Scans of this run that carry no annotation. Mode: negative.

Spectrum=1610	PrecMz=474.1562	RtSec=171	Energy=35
MZ	Relative
474.156	999
149.096	184
312.202	151
220.867	107
157.837	99
235.118	99
150.099	97
142.964	88
END

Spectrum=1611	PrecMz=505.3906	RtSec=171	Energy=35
MZ	Relative
505.391	999
461.341	190
96.960	180
386.463	165
270.872	145
339.842	127
END

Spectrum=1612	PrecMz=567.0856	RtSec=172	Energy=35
MZ	Relative
299.025	999
521.405	839
283.176	317
431.226	149
433.828	148
282.994	146
504.676	138
87.038	137
324.179	123
125.889	122
120.043	117
116.149	113
END

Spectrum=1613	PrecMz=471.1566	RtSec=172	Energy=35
MZ	Relative
471.156	999
139.006	556
425.356	280
217.869	140
391.773	136
354.057	118
298.750	108
451.433	103
446.418	102
81.961	88
159.107	87
END

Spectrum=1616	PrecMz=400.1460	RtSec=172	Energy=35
MZ	Relative
400.146	999
118.899	255
99.925	165
100.933	155
188.845	142
330.362	130
259.745	125
192.936	123
210.199	121
247.144	117
246.230	115
END

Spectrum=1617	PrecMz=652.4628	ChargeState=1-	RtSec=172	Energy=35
MZ	Relative
607.461	999
125.097	508
281.247	418
499.363	379
359.815	315
137.840	305
476.120	302
380.993	272
119.005	249
END

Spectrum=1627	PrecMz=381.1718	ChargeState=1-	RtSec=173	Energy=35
MZ	Relative
381.172	999
116.928	372
99.925	122
100.933	79
115.920	45
84.938	37
337.182	30
369.173	23
363.162	16
319.172	14
351.161	13
176.899	12
END

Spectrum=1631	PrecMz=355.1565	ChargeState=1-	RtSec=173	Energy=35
MZ	Relative
116.928	999
117.928	614
99.925	401
312.169	295
100.933	287
101.933	203
61.988	187
176.898	153
236.224	148
126.081	139
138.905	132
64.988	131
END

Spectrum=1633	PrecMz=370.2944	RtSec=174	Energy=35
MZ	Relative
94.097	999
352.666	842
176.062	836
193.071	802
189.239	755
138.170	674
END

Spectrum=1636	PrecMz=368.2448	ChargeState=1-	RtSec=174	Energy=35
MZ	Relative
324.092	999
296.097	672
224.076	518
199.044	227
268.065	196
156.998	157
183.050	137
264.034	101
226.020	98
266.014	79
251.998	78
104.964	75
284.907	73
342.718	72
203.856	69
120.935	61
END

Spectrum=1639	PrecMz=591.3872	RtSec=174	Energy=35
MZ	Relative
591.389	999
295.226	411
174.132	339
446.879	327
382.385	305
174.044	301
428.219	301
163.199	264
87.025	258
END

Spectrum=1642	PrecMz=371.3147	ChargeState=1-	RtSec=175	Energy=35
MZ	Relative
371.315	999
75.008	138
166.923	81
163.101	81
292.832	80
119.065	77
158.036	77
214.770	72
END

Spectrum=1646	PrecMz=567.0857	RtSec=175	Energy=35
MZ	Relative
299.025	999
282.994	269
521.405	210
414.699	166
162.861	158
89.947	151
213.944	150
125.150	150
110.048	148
END

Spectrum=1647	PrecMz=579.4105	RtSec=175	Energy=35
MZ	Relative
533.406	999
270.814	391
454.913	383
105.095	376
465.112	342
338.247	334
387.811	333
460.480	323
279.274	313
END

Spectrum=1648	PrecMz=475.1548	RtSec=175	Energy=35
MZ	Relative
475.155	999
165.055	494
221.867	194
186.929	163
71.040	161
215.987	158
88.990	157
END

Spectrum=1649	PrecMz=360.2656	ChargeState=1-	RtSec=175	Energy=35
MZ	Relative
331.173	999
174.946	973
302.314	940
238.176	939
191.936	910
197.132	881
144.839	859
174.146	841
195.923	823
120.951	815
63.014	810
END

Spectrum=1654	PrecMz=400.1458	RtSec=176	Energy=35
MZ	Relative
400.145	999
118.899	230
248.865	218
296.745	213
106.084	206
71.025	179
111.892	179
310.324	170
END

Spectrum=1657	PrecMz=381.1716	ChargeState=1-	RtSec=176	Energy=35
MZ	Relative
381.172	999
116.928	428
99.925	134
100.933	88
115.920	56
84.938	52
337.182	24
369.172	19
363.161	14
319.172	14
351.162	13
244.886	10
176.899	9
END

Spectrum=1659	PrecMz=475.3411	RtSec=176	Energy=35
MZ	Relative
475.341	999
221.866	395
165.055	374
415.089	309
70.932	286
408.779	274
175.853	266
347.897	247
264.168	243
80.868	227
END

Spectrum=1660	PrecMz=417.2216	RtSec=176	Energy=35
MZ	Relative
84.009	999
96.893	815
343.678	808
266.725	702
83.891	661
END

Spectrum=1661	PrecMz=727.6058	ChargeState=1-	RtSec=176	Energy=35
MZ	Relative
281.249	999
173.403	310
147.311	196
147.321	103
173.412	95
147.331	89
147.293	77
147.302	75
147.340	53
418.702	50
480.331	49
124.237	47
256.659	45
END

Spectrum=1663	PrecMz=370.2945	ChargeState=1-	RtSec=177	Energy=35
MZ	Relative
326.090	999
82.059	643
144.820	592
66.994	551
66.997	537
END

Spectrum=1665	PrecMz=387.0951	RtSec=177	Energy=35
MZ	Relative
165.040	999
149.009	800
341.195	632
130.927	620
266.720	617
299.244	609
96.857	588
279.736	555
207.865	522
243.052	519
END

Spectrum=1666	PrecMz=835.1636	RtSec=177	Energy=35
MZ	Relative
223.027	999
299.025	886
357.012	663
225.006	658
282.993	625
234.188	607
165.039	566
538.586	551
105.052	359
101.875	297
93.118	293
103.943	269
END

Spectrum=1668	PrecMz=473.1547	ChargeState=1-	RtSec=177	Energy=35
MZ	Relative
134.843	999
139.027	979
204.831	950
182.917	883
END

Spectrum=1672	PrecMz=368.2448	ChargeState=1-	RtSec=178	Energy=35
MZ	Relative
324.092	999
224.076	599
296.097	536
199.044	254
268.065	244
156.997	134
183.050	105
181.034	93
264.035	92
114.951	77
251.998	59
82.879	54
129.043	52
193.866	52
103.007	50
252.107	50
110.015	49
END

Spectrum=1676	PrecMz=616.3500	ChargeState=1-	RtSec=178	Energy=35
MZ	Relative
481.298	999
571.347	776
480.295	192
463.286	138
375.238	77
549.374	66
394.253	52
120.928	52
376.242	50
222.136	49
401.924	47
112.046	47
138.954	44
END

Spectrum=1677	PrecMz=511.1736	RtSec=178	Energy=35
MZ	Relative
333.072	999
465.168	643
315.061	312
102.956	197
238.930	153
228.014	83
447.158	82
206.170	69
143.149	67
465.006	63
196.044	62
184.043	61
END

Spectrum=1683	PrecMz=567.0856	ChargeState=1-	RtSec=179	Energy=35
MZ	Relative
299.024	999
461.026	439
201.052	429
535.214	398
106.995	331
230.751	314
END

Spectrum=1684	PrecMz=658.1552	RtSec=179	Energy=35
MZ	Relative
480.295	999
612.392	487
91.021	473
165.040	338
375.237	141
462.284	104
223.027	101
149.009	97
93.018	83
225.024	78
224.027	75
167.037	74
93.001	59
166.040	58
92.021	57
314.078	40
239.058	37
92.024	33
151.005	31
158.974	30
594.381	27
298.047	25
END

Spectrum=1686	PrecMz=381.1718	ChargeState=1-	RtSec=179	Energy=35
MZ	Relative
381.172	999
116.928	406
100.933	115
99.925	110
115.920	62
84.938	44
176.899	43
337.182	34
244.886	28
319.172	18
338.085	17
267.882	16
293.239	15
72.006	15
202.882	14
356.127	14
252.932	14
99.009	13
END

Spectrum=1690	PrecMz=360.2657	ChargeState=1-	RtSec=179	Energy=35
MZ	Relative
91.022	999
135.054	687
95.118	667
73.925	655
201.057	650
81.961	587
END

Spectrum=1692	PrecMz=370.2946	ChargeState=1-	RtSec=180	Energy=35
MZ	Relative
209.952	999
177.144	961
76.897	941
124.097	897
73.052	872
83.960	853
END

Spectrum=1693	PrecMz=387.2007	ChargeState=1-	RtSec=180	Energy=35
MZ	Relative
165.040	999
149.009	608
281.186	251
76.050	250
372.177	248
374.667	226
290.142	214
67.951	201
82.114	194
END

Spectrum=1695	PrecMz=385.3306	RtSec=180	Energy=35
MZ	Relative
112.985	999
385.331	605
180.911	227
248.899	181
180.972	152
248.960	87
180.920	64
125.047	49
253.750	42
307.783	39
271.981	37
216.752	37
END

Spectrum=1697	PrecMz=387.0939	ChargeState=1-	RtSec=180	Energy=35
MZ	Relative
165.040	999
149.009	838
136.894	327
237.254	266
341.196	262
125.006	253
129.886	226
292.978	224
78.969	222
132.095	216
END

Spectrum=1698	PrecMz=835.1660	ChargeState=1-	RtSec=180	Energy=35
MZ	Relative
645.562	999
770.135	944
266.921	889
223.027	872
573.866	819
107.147	778
236.015	711
400.863	692
203.805	641
99.065	381
END

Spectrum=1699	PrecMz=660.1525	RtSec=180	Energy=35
MZ	Relative
614.392	999
482.295	895
481.298	687
480.295	545
91.021	398
165.040	312
121.087	291
377.237	283
198.170	272
561.189	250
613.394	239
269.719	236
417.492	235
376.190	232
396.303	226
110.106	219
93.018	211
END

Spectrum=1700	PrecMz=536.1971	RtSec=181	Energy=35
MZ	Relative
490.192	999
358.095	824
225.999	589
280.296	224
158.975	223
218.986	179
77.106	174
200.069	173
END

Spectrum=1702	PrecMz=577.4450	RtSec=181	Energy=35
MZ	Relative
577.445	999
183.138	324
393.300	127
219.175	127
304.912	123
263.164	79
172.139	62
339.080	62
407.109	60
566.187	60
79.882	57
393.329	56
509.501	53
END

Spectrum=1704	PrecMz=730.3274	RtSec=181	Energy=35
MZ	Relative
684.436	999
552.338	932
100.934	810
158.976	584
594.384	513
115.921	437
462.284	419
352.149	297
539.913	274
298.744	239
275.195	236
677.820	235
711.207	231
128.034	195
END

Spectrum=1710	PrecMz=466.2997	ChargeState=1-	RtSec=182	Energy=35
MZ	Relative
421.294	999
421.357	437
106.106	272
188.909	250
101.968	248
132.971	247
END

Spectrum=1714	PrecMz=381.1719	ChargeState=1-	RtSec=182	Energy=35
MZ	Relative
381.172	999
116.928	343
176.900	305
244.885	156
99.925	155
244.898	147
100.902	120
125.925	119
END

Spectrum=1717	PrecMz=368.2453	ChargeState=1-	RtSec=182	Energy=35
MZ	Relative
324.092	999
224.076	644
296.097	592
199.044	276
183.050	236
268.066	188
156.998	158
251.998	132
181.034	126
266.014	107
114.951	89
263.212	83
124.013	78
END

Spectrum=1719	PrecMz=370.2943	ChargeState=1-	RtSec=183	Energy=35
MZ	Relative
112.985	999
125.096	799
179.078	679
159.985	627
90.004	617
66.926	608
END

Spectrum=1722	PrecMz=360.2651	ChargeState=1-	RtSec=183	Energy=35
MZ	Relative
255.171	999
280.207	963
64.077	899
223.928	894
132.110	865
146.146	855
332.272	845
125.035	833
173.963	814
123.122	809
END

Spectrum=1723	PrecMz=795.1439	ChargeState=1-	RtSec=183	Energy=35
MZ	Relative
637.838	999
605.095	964
213.869	933
280.305	924
278.939	916
496.432	915
124.090	848
158.864	796
148.016	772
142.948	755
118.975	662
93.876	486
END

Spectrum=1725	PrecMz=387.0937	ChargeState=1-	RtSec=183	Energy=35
MZ	Relative
165.040	999
260.872	813
149.009	737
381.885	559
283.961	526
203.900	516
223.047	505
241.107	503
89.071	502
212.886	499
70.033	489
100.028	467
116.895	432
END

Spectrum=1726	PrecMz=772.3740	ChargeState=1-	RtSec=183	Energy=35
MZ	Relative
100.933	999
158.974	741
594.383	655
115.920	633
125.030	432
462.283	404
420.822	370
495.422	361
322.091	359
253.811	352
457.338	344
255.781	339
182.778	288
149.907	271
118.844	267
106.895	215
86.889	205
END

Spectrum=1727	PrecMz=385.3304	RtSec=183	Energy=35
MZ	Relative
112.985	999
385.330	832
180.911	189
248.898	170
180.972	104
248.959	80
75.008	67
376.814	51
161.845	44
190.972	42
114.002	41
280.754	41
END

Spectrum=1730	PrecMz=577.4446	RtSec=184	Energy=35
MZ	Relative
577.444	999
174.955	575
304.911	491
177.201	410
80.112	371
379.456	360
261.096	359
453.767	339
264.731	331
83.963	330
80.922	309
END

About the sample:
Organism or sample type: Homo sapiens
MS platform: Obitrap ID-X Tribrid
Sample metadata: method: HILIC, negative ESI, metabolomics; material: tibial bone; time: 790 days post-mortem; decomposition stage: Skeletonised; clinical group: deceased body donor
Study: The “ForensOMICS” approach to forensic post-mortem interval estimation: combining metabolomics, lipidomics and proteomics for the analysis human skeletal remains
